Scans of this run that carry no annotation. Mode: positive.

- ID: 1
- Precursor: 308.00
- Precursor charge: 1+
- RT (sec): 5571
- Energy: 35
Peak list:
{307.91, 100}, {279.92, 85}, {243.93, 46}, {265.83, 35}, {201.91, 15}, {244.96, 6}, {290.01, 5}, {209.02, 3}
{207.89, 3}
//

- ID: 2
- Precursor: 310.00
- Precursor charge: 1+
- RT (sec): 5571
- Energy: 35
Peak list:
{309.85, 100}, {281.92, 87}, {267.86, 42}, {245.97, 35}, {243.95, 14}, {203.97, 9}, {201.94, 6}, {246.98, 4}
{208.10, 3}, {208.96, 2}
//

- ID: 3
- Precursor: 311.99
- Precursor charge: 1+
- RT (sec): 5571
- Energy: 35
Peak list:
{311.90, 100}, {283.87, 87}, {269.84, 43}, {245.96, 33}, {247.99, 17}, {294.05, 12}, {203.94, 7}, {294.97, 5}
{205.90, 4}, {246.94, 4}
//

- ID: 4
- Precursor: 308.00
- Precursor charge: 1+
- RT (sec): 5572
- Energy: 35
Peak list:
{307.94, 100}, {279.88, 89}, {243.90, 49}, {265.80, 39}, {201.96, 14}, {245.03, 7}, {290.09, 5}, {209.00, 4}
{207.98, 4}, {174.92, 3}
//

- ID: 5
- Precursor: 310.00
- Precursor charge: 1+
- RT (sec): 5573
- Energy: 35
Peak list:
{309.88, 100}, {281.88, 88}, {267.90, 36}, {245.97, 31}, {243.92, 16}, {203.88, 8}, {246.99, 5}, {202.00, 4}
{245.15, 4}, {208.98, 2}
//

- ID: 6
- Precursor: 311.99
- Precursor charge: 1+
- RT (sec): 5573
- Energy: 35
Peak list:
{311.98, 100}, {283.97, 80}, {245.95, 36}, {269.77, 35}, {247.93, 19}, {203.86, 9}, {294.03, 9}, {246.91, 7}
{295.16, 3}, {208.10, 3}
//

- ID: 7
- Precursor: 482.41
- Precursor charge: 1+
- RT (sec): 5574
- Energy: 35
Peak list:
{465.00, 100}, {283.07, 67}, {442.03, 2}
//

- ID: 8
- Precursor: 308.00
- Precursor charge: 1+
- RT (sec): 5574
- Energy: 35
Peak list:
{307.91, 100}, {279.88, 81}, {243.96, 45}, {265.86, 37}, {201.88, 13}, {245.03, 6}, {290.04, 5}, {208.13, 4}
{208.98, 3}, {280.94, 2}
//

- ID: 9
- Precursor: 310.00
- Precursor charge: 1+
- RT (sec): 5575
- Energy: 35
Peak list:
{309.90, 100}, {281.89, 84}, {267.80, 38}, {245.94, 33}, {243.98, 16}, {203.86, 9}, {201.96, 4}, {247.05, 3}
{292.06, 3}, {208.03, 2}
//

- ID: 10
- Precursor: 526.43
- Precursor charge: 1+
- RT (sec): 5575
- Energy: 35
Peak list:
{327.05, 100}, {509.08, 53}, {508.46, 8}
//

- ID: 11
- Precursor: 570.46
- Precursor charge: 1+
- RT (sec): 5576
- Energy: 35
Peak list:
{371.11, 100}, {553.11, 29}, {541.24, 3}, {541.97, 3}, {176.99, 2}
//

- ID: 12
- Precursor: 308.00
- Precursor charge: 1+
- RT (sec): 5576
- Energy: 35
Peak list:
{307.92, 100}, {279.90, 96}, {243.86, 52}, {265.88, 39}, {201.89, 14}, {244.95, 8}, {290.13, 7}, {209.07, 4}
{207.99, 4}, {174.99, 2}
//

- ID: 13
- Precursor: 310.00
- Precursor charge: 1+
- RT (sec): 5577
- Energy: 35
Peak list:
{309.94, 100}, {281.89, 87}, {267.83, 39}, {245.90, 34}, {243.90, 16}, {203.91, 8}, {246.90, 5}, {201.90, 4}
{207.88, 3}, {209.06, 3}
//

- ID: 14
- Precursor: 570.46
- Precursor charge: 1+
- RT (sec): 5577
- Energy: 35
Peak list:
{371.08, 100}, {552.97, 32}, {541.50, 5}
//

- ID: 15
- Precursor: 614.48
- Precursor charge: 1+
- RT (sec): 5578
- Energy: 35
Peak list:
{415.12, 100}, {597.16, 18}, {449.14, 9}, {596.54, 7}, {448.05, 3}, {309.06, 2}, {220.94, 2}
//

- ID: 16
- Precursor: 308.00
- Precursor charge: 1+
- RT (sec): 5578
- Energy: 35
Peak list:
{307.86, 100}, {279.89, 90}, {243.91, 45}, {265.87, 38}, {201.89, 12}, {245.00, 8}, {290.11, 5}, {209.03, 5}
{208.03, 4}, {174.82, 3}
//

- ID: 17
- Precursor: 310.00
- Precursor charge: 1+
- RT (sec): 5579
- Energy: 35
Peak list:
{309.87, 100}, {281.91, 87}, {267.87, 38}, {245.85, 34}, {243.97, 15}, {203.83, 10}, {201.92, 5}, {246.95, 4}
{208.08, 4}, {292.00, 3}
//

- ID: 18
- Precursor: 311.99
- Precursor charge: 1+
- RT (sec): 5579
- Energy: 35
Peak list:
{311.99, 100}, {283.91, 96}, {269.86, 36}, {245.94, 26}, {247.99, 12}, {294.06, 10}, {203.78, 8}, {247.06, 7}
{205.94, 6}, {294.94, 4}
//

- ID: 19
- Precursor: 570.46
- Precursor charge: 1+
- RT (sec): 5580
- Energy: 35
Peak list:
{371.14, 100}, {553.02, 31}, {541.51, 4}, {176.97, 2}
//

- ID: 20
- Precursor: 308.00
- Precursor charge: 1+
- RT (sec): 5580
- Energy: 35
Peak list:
{307.87, 100}, {279.92, 89}, {243.98, 51}, {265.87, 40}, {201.98, 13}, {244.96, 7}, {289.97, 6}, {207.95, 3}
{209.00, 3}, {174.89, 2}
//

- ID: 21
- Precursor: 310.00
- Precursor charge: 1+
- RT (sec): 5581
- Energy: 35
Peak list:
{309.89, 100}, {281.87, 85}, {267.84, 41}, {245.91, 35}, {243.98, 17}, {203.92, 8}, {201.89, 5}, {247.07, 4}
{207.92, 2}, {209.04, 2}
//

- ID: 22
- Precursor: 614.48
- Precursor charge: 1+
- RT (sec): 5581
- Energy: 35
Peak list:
{415.11, 100}, {597.16, 22}, {449.18, 10}, {448.15, 4}, {596.51, 3}, {327.15, 3}, {371.13, 3}
//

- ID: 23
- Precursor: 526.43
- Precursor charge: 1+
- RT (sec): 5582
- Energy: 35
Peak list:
{327.21, 100}, {508.93, 62}
//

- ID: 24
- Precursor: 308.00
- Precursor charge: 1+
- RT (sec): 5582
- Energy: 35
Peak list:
{307.88, 100}, {279.94, 92}, {243.97, 49}, {265.84, 40}, {201.82, 18}, {290.03, 7}, {244.94, 6}, {208.97, 5}
{208.00, 5}, {174.89, 3}
//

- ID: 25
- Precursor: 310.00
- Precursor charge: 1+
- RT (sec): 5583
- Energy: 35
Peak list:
{309.91, 100}, {281.90, 81}, {245.91, 35}, {267.83, 34}, {243.90, 15}, {203.84, 9}, {201.83, 5}, {247.03, 3}
{208.99, 2}, {292.11, 2}
//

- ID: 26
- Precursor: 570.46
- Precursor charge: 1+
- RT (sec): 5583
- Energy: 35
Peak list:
{371.08, 100}, {553.03, 31}, {541.46, 5}, {552.28, 3}, {177.02, 2}
//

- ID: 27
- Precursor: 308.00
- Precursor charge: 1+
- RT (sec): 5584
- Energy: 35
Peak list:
{307.93, 100}, {279.94, 93}, {243.92, 53}, {265.89, 40}, {201.88, 12}, {245.01, 7}, {290.03, 6}, {207.94, 4}
{208.99, 3}, {174.80, 2}
//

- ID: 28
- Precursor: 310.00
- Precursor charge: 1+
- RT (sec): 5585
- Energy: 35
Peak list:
{309.92, 100}, {281.94, 91}, {245.90, 38}, {267.88, 37}, {243.91, 17}, {203.83, 9}, {201.90, 5}, {247.03, 4}
{207.98, 3}, {292.07, 3}
//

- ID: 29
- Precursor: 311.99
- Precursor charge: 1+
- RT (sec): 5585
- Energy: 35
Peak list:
{311.88, 100}, {283.88, 96}, {269.93, 43}, {245.93, 35}, {247.95, 17}, {203.96, 10}, {294.08, 8}, {205.88, 5}
{295.09, 4}, {210.90, 4}
//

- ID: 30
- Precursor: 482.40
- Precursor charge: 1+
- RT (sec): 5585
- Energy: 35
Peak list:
{465.14, 100}, {283.06, 85}, {464.51, 20}, {441.88, 3}
//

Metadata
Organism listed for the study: Solanum lycopersicum
MS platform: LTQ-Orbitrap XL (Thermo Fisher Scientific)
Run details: dev stage: stage 1 fruit; isolate: KTP001; tissue: fruit
Study: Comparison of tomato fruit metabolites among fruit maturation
